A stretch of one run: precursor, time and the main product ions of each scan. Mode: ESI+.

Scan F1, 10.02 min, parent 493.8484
strong (>30%): 133.0858 137.0534 149.0260 155.1005 166.0930 169.0677 195.1211 210.1139 221.1390 254.1460 298.1746 314.3189 373.2143 373.7200 374.2159 377.2073 382.2183 419.0236 437.2546 478.9046 482.8690 483.3657 483.8572 485.3370 485.8323 491.0880 491.3822 493.8522

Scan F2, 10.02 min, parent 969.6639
strong (>30%): 969.6662
medium (5-30%): 633.3364 965.7293 967.6961
weak (<5%): 502.3367 567.3419

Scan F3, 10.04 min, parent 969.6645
strong (>30%): 969.6705
weak (<5%): 116.0528 133.0850 258.1350 441.3631 485.3214 496.8107 589.3154 633.3500 964.6954 966.7172 967.0090

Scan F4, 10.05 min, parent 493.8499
strong (>30%): 133.0873 144.0790 149.0222 177.1147 199.1279 225.2559 243.1494 276.1604 373.2171 485.3325 485.8370 486.3427 491.0768 491.4058 493.8485
medium (5-30%): 111.0691 124.0775 146.0946 211.1229 273.1908 303.1438 322.2523 344.1749 351.7081 366.2637 377.2173 384.2334 481.2559

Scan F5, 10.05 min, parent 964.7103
strong (>30%): 133.0846 964.7122
medium (5-30%): 133.1031 225.2534 459.2701 491.0742 537.3197 567.3291 647.4919 949.6795

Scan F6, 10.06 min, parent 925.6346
strong (>30%): 922.0082 923.0223 925.6392
medium (5-30%): 133.0820 149.0258 485.3548 590.3210 633.3416 789.9832 921.7006 922.5088 923.5636 923.7061

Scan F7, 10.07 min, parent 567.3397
strong (>30%): 375.2501 455.2157 567.3439
medium (5-30%): 133.9747 376.2543 456.2222
weak (<5%): 135.0815 146.9812 249.1084 292.2257 329.0800 377.2477 437.1969 457.2110 494.2501 548.4227 564.9307

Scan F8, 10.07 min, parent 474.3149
strong (>30%): 474.3154
medium (5-30%): 133.0858 155.0993 177.1124 199.1317 232.1315 243.1485 351.1917 463.3200 463.8206 471.3256 471.8445
weak (<5%): 130.1574 145.0936 146.0967 188.1053 265.1631 322.2490 333.2664 340.7142 362.7167 417.2656 459.2747 464.3288 471.3585 471.8070 472.3631

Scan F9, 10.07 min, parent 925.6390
strong (>30%): 925.6456
medium (5-30%): 922.0082 923.0030
weak (<5%): 99.9853 351.1896 518.3331 523.3192 567.3468 574.4164 589.3212 633.3556 675.3037 677.9872 907.6257 921.6995 922.1685 922.4627 922.6786 923.5243 923.7053 924.0054

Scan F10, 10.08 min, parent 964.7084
strong (>30%): 964.7130
medium (5-30%): 133.0891 175.0956 489.0935 495.3428 499.3372 559.4244 567.3519 589.3239 633.3499 635.3560

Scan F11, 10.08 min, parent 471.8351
strong (>30%): 102.0683 124.0834 133.0862 144.0788 155.1019 161.0931 177.1125 188.1040 199.1267 210.1141 210.1373 219.1441 221.1409 232.1326 289.1570 342.7031 351.2068 352.2021 362.2230 362.7395 366.2564 397.2752 460.8532 463.3264 463.8283 464.3341 464.8341 469.3639

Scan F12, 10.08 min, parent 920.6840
strong (>30%): 589.3192 920.6889
medium (5-30%): 117.0651 133.0861 177.1144 219.1256 295.2115 427.3456 474.3327 589.4072 590.3364 658.3169 789.9864 904.6513

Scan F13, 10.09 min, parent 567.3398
strong (>30%): 375.2506 455.2184 567.3430
medium (5-30%): 376.2529 456.2209 457.2260
weak (<5%): 120.9610 131.0302 146.9839 147.9861 176.1503 185.1291 209.0154 247.2028 249.1118 263.1828 272.1369 294.1805 311.0639 369.1045 377.2545 399.7487 437.2052 438.2093 455.3940 565.2383 565.2833 565.3421

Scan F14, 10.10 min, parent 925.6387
strong (>30%): 925.6470
medium (5-30%): 922.0055 923.0079
weak (<5%): 313.2782 357.3440 493.3195 523.3213 537.4227 545.3487 589.3215 779.9692 789.9705 904.6854 915.9100 921.6921 922.1815 922.6947 923.3821 923.4371 923.7015 924.0117

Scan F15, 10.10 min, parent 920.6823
strong (>30%): 589.3257 920.6930
medium (5-30%): 113.1345 116.0538 117.0909 131.0701 133.0881 177.1088 204.1010 373.2601 449.2965 516.3221 590.3253
weak (<5%): 141.1608 175.0950 480.3558 555.3234 629.1819 790.9797 903.6519 904.6603

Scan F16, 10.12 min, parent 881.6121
strong (>30%): 881.6187
weak (<5%): 121.0699 133.0974 460.3340 461.2006 545.3032 547.2197 589.3235 609.2761 627.3274 628.3465 661.4768 691.4668 739.8730 860.6515 861.6286 877.6616 878.5070 878.6725 879.4903 879.6533 879.8244

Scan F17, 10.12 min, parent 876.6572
strong (>30%): 876.6635
medium (5-30%): 117.0912 133.0836 161.1058 177.1083 183.1157 183.2207 311.2517 327.0049 408.2992 433.3137 494.2410 494.3767 511.1324 545.2886 551.2470 590.3203 859.5271 859.6119 860.6258 872.5219 872.5867 873.5076 874.5096 874.5940

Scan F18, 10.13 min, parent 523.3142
strong (>30%): 411.1880 523.3168
medium (5-30%): 120.9663 131.0870 151.1127 173.1315 189.0836 225.0735 243.0887 283.2568 331.2270 426.1852 520.2408 521.3191 521.3674 521.4156
weak (<5%): 189.0544 477.3332 509.2542 521.2191

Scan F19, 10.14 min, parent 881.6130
strong (>30%): 881.6175
medium (5-30%): 877.6624
weak (<5%): 100.0867 140.1133 156.0294 177.1067 178.1189 250.1812 339.2599 453.3474 499.3152 500.3120 523.3116 534.2345 536.4380 541.1226 545.3004 545.3514 567.3216 589.3335 590.3230 627.3478 628.3206 658.3587 878.6624 879.3204 879.5070 879.6600

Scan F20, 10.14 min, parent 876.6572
strong (>30%): 876.6627
medium (5-30%): 107.9185 117.0899 133.0852 313.3134 520.3497 859.6246 873.4960
weak (<5%): 111.1177 118.0917 134.0910 177.1134 264.2749 270.2012 331.1733 353.2222 446.2510 493.3784 545.2958 546.3118 589.3261 683.4250 699.5485 874.4304

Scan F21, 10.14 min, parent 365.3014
strong (>30%): 365.3015
medium (5-30%): 95.0851 187.1423 324.0826 363.1773 363.2816

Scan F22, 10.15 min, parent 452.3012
strong (>30%): 452.3024
medium (5-30%): 102.0663 111.0734 124.0789 133.0861 146.0968 155.1019 159.1003 177.1133 178.1133 195.1302 199.1247 210.1113 221.1422 243.1506 313.2620 318.1947 318.6921 340.2146 340.7030 341.2062 349.2164 353.2127 441.3057 449.3385 449.7866 450.2933 450.3263

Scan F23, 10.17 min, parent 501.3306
strong (>30%): 121.0641 263.0681 389.2058
medium (5-30%): 125.0004 135.0825 165.0914 166.0944 176.9808 223.9770 264.0706 375.1952 499.3188 499.3994
weak (<5%): 103.0541 247.1992 265.0719 291.2289 322.2375 335.2151 371.2507 390.2096 498.2535 498.2995 499.2424

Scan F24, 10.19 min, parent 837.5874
strong (>30%): 837.5901
weak (<5%): 104.0549 133.0920 134.0869 161.0935 177.1148 184.0699 287.2086 430.2925 494.5283 497.3279 499.3119 583.2986 584.3122 601.3118 602.3167 613.4081 685.6912 762.5374 800.0249 817.6021 826.6727 833.6321 834.5001 834.6406 835.0013 835.6288 835.6481

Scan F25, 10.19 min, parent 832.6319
strong (>30%): 832.6324
medium (5-30%): 133.0872 177.1074 365.3148 463.3034 524.3163 815.6071 816.6299 829.4236
weak (<5%): 116.0537 131.0698 134.0882 143.0833 184.0760 219.0665 429.1917 473.2933 589.3380 719.4735 793.4808 800.3456 819.6643 829.5266 830.5800

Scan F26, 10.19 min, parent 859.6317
strong (>30%): 859.6356
medium (5-30%): 133.0862 161.1284 177.1143 260.2515 265.1620 266.1657 313.2094 353.2316 357.3365 358.3428 365.2953 397.2408 401.3584 441.2743 463.3513 476.3309 489.3984 515.3177 545.3012 567.3451 573.3344 601.2757 603.2689 639.5072 755.4255 772.5931 857.6146

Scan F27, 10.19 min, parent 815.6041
strong (>30%): 815.6047
medium (5-30%): 133.0850 177.1121 184.0719 185.1370 222.1376 264.2936 265.1609 269.2996 313.3015 314.3154 353.2156 357.3394 358.3439 441.2615 479.2482 507.4174 509.3887 579.3025 590.2051 591.3580 591.4941 625.8141 738.5318 811.4848 812.4033 813.6160 813.6693

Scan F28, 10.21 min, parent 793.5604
strong (>30%): 793.5630
weak (<5%): 130.1543 184.0787 203.1189 210.0737 239.2351 295.1863 311.2535 313.2725 385.1798 430.3004 436.2796 452.3170 481.3030 539.2861 557.2893 558.2298 576.3082 582.2502 761.5217 789.6190 790.6240 790.7357 791.5993

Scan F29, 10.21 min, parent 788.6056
strong (>30%): 788.6075
medium (5-30%): 178.1178 309.1901 408.3133 411.1855 419.1606 449.8376 458.7862 515.2402 541.4676 541.9786 551.3560 596.3984 745.4439 771.5822 772.5959 774.5977 778.1533

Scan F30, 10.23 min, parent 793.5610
strong (>30%): 793.5644
weak (<5%): 123.1258 133.0860 184.0791 313.2733 564.1852 589.3254 709.6995 723.4574 724.4527 772.5914 788.6383 789.6144 790.4256 790.6052 791.8239 791.9382

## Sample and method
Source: Cyanobacteria
MS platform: maXis
Preparation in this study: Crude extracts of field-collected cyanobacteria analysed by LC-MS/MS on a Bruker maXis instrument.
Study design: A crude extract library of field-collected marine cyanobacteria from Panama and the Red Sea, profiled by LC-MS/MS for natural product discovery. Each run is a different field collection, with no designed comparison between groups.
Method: maXis LC-MS/MS
Material: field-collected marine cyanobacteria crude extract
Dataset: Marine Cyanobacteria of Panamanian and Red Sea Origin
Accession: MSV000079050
